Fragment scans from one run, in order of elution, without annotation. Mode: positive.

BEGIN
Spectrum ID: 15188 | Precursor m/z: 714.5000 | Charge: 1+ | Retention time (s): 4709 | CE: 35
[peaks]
338.728   2, 350.099   4, 364.443   2, 406.330   4, 573.571   100,
626.990   3
END

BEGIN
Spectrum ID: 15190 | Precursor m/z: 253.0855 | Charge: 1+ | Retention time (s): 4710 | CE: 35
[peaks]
98.920   2, 120.990   4, 129.054   8, 135.074   4, 137.161   3,
138.091   3, 139.015   4, 141.172   6, 151.048   100, 169.088   4,
170.202   2, 171.014   6, 173.152   2, 176.913   2, 179.147   9,
195.046   5, 196.899   6, 205.008   2, 207.224   8, 211.026   9,
211.896   3, 217.218   24, 225.184   35, 226.285   3, 235.116   56,
235.822   3, 238.224   36, 239.003   9
END

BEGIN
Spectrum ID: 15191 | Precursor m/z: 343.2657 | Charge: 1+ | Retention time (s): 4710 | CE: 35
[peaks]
307.291   3, 325.240   100
END

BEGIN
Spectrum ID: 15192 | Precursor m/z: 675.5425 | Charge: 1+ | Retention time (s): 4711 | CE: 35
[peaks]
217.186   11, 315.245   4, 320.064   4, 334.371   11, 370.107   11,
447.326   24, 476.412   8, 484.154   7, 491.437   11, 495.959   30,
510.145   21, 521.699   11, 535.100   44, 535.716   54, 551.097   6,
587.701   7, 592.976   8, 594.167   57, 600.933   8, 610.744   10,
613.736   5, 617.215   4, 621.603   9, 631.460   10, 639.643   16,
641.415   6, 657.700   19, 658.630   100
END

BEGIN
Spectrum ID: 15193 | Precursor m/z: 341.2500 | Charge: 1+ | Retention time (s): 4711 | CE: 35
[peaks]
247.255   5, 323.276   100
END

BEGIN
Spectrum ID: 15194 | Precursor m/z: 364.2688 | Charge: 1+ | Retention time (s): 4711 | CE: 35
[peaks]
113.002   31, 119.108   19, 125.027   16, 133.155   17, 136.939   23,
141.075   12, 146.880   16, 154.951   10, 167.185   34, 169.135   22,
174.855   12, 179.119   21, 181.107   46, 190.137   11, 226.029   23,
227.069   16, 261.030   10, 297.119   12, 308.241   14, 318.067   19,
318.782   11, 323.113   63, 329.244   15, 332.854   11, 341.071   33,
346.057   100, 347.053   35, 355.319   30
END

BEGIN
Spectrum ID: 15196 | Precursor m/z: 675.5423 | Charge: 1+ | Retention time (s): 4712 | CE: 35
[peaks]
235.224   34, 322.713   9, 337.046   27, 383.751   12, 486.012   9,
502.957   17, 543.280   12, 559.517   29, 564.286   8, 576.102   20,
609.529   12, 629.228   27, 630.633   57, 643.067   100, 657.538   56,
658.446   8
END

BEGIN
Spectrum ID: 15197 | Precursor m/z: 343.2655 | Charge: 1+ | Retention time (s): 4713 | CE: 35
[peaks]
307.296   4, 325.247   100
END

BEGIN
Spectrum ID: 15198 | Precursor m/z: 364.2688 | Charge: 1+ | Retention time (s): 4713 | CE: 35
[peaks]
105.005   8, 119.070   21, 135.078   14, 137.121   14, 138.825   12,
141.078   15, 151.185   7, 164.958   17, 173.046   22, 193.111   15,
207.260   11, 227.890   8, 231.006   32, 235.051   19, 244.190   9,
293.221   9, 295.354   38, 307.118   9, 314.940   12, 318.910   10,
320.389   7, 326.385   22, 329.163   13, 335.277   18, 346.099   100,
346.914   62, 349.756   14, 355.315   35
END

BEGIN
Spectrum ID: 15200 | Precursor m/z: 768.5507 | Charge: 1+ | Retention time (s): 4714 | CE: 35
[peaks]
275.699   2, 626.448   7, 627.572   100, 640.971   2, 668.422   2
END

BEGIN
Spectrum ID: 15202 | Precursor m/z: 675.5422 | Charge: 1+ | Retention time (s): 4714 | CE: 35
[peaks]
194.789   18, 256.265   47, 293.268   31, 357.351   26, 403.394   23,
501.496   49, 528.618   95, 535.379   41, 587.687   26, 601.803   48,
615.448   39, 627.411   100, 629.611   57, 651.351   56, 657.619   79
END

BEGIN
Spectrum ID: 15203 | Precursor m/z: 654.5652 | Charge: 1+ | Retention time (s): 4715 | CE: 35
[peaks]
355.342   93, 355.961   2, 373.104   4, 383.452   12, 402.140   2,
409.276   46, 495.285   2, 545.482   4, 549.039   9, 549.650   100,
608.459   3, 632.772   4, 636.136   5, 637.485   11
END

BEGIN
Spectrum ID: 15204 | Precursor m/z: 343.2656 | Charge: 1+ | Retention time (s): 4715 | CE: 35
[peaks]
307.159   3, 325.353   100
END

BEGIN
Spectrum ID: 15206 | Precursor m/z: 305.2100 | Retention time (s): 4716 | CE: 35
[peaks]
287.215   100
END

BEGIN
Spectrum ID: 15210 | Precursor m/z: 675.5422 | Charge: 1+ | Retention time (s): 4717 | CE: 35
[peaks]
194.899   23, 225.279   37, 238.942   26, 364.388   41, 550.356   25,
571.398   45, 586.713   33, 608.303   14, 657.468   100
END

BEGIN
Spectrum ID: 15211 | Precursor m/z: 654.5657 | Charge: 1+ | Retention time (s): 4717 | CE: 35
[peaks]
355.301   99, 364.264   3, 381.361   19, 382.858   4, 383.462   20,
409.416   39, 459.942   3, 521.523   9, 539.056   2, 549.409   100,
557.939   2, 636.447   4, 637.488   20
END

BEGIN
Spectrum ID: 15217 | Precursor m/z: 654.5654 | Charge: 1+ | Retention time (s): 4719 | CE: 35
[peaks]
253.104   2, 355.399   91, 381.372   13, 383.346   11, 409.362   38,
509.509   2, 521.353   4, 549.508   100, 600.760   3, 636.088   11,
637.403   16
END

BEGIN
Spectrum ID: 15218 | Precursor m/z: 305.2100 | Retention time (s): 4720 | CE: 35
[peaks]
245.206   8, 287.326   100
END

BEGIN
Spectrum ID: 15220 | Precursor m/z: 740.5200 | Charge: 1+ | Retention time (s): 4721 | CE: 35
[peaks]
599.511   100
END

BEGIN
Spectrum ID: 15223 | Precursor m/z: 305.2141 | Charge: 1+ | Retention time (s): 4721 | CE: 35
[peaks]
287.215   100
END

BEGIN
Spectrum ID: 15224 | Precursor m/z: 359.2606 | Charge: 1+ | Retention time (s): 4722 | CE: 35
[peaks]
122.979   2, 228.127   2, 251.263   17, 265.315   7, 275.081   2,
318.107   2, 323.265   9, 328.082   2, 341.306   100
END

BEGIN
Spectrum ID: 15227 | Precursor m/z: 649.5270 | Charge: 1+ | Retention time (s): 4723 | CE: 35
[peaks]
183.964   100, 185.202   19, 325.328   9, 368.259   26, 382.213   11,
394.422   17, 438.168   14, 473.198   11, 487.286   19, 508.422   22,
589.117   17, 624.722   8, 631.404   62
END

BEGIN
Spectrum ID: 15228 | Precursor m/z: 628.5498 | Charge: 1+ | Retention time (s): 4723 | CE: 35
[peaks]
239.038   3, 355.234   54, 355.854   2, 383.449   74, 489.428   3,
507.072   2, 523.552   100, 568.905   2, 579.336   4, 582.130   3,
599.407   3, 610.264   3, 611.278   11
END

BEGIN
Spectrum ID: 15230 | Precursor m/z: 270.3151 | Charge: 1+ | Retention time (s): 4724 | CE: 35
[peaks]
97.083   8, 133.167   11, 134.146   15, 141.912   13, 153.126   4,
179.123   5, 192.181   15, 206.113   6, 208.175   41, 212.157   17,
224.252   30, 227.007   11, 228.868   12, 235.056   11, 252.167   71,
253.210   32, 270.319   100
END

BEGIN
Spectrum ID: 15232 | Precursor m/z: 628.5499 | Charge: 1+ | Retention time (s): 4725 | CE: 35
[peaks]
293.085   3, 308.372   2, 327.408   16, 355.213   97, 383.440   43,
417.034   2, 499.468   3, 502.139   7, 523.506   100, 576.728   4,
595.665   5, 600.444   4, 611.050   21
END

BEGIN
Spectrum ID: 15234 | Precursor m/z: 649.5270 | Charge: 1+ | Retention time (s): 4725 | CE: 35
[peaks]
184.104   100, 200.975   6, 231.069   3, 312.169   6, 351.148   3,
353.400   6, 366.794   2, 403.295   4, 433.342   4, 461.207   3,
463.130   4, 506.566   8, 508.662   9, 520.915   2, 523.619   2,
561.474   5, 589.400   10, 591.707   5, 603.617   5, 626.959   7,
631.082   26, 632.084   13, 640.805   5
END

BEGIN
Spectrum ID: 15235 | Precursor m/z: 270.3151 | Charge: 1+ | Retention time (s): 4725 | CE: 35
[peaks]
84.970   26, 150.176   17, 186.082   4, 195.781   11, 205.968   7,
211.181   6, 212.178   12, 214.239   3, 224.188   11, 228.175   16,
230.134   2, 234.259   4, 239.002   9, 242.206   6, 243.096   8,
247.822   2, 252.124   100, 253.129   61
END

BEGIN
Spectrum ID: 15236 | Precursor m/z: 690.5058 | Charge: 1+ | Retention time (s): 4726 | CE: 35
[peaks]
249.104   3, 502.043   3, 549.472   100, 644.001   2, 672.215   5
END

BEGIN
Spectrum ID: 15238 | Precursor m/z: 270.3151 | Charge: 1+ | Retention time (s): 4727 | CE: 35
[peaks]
84.982   55, 146.046   7, 156.144   6, 163.079   8, 172.076   7,
176.832   8, 211.048   13, 224.233   39, 226.085   6, 228.968   11,
234.123   11, 252.230   100, 253.116   18, 255.120   11
END

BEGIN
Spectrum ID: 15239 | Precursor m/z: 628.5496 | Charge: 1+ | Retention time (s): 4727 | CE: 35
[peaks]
327.361   7, 355.382   62, 383.325   48, 523.509   100, 563.453   2,
589.078   4, 611.465   3
END

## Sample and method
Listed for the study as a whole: food metagenome, blank sample
Mass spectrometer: LTQ-FT (Thermo Fisher Scientific)
Sample: organism: food metagenome; food: Cheeses (processed)
Data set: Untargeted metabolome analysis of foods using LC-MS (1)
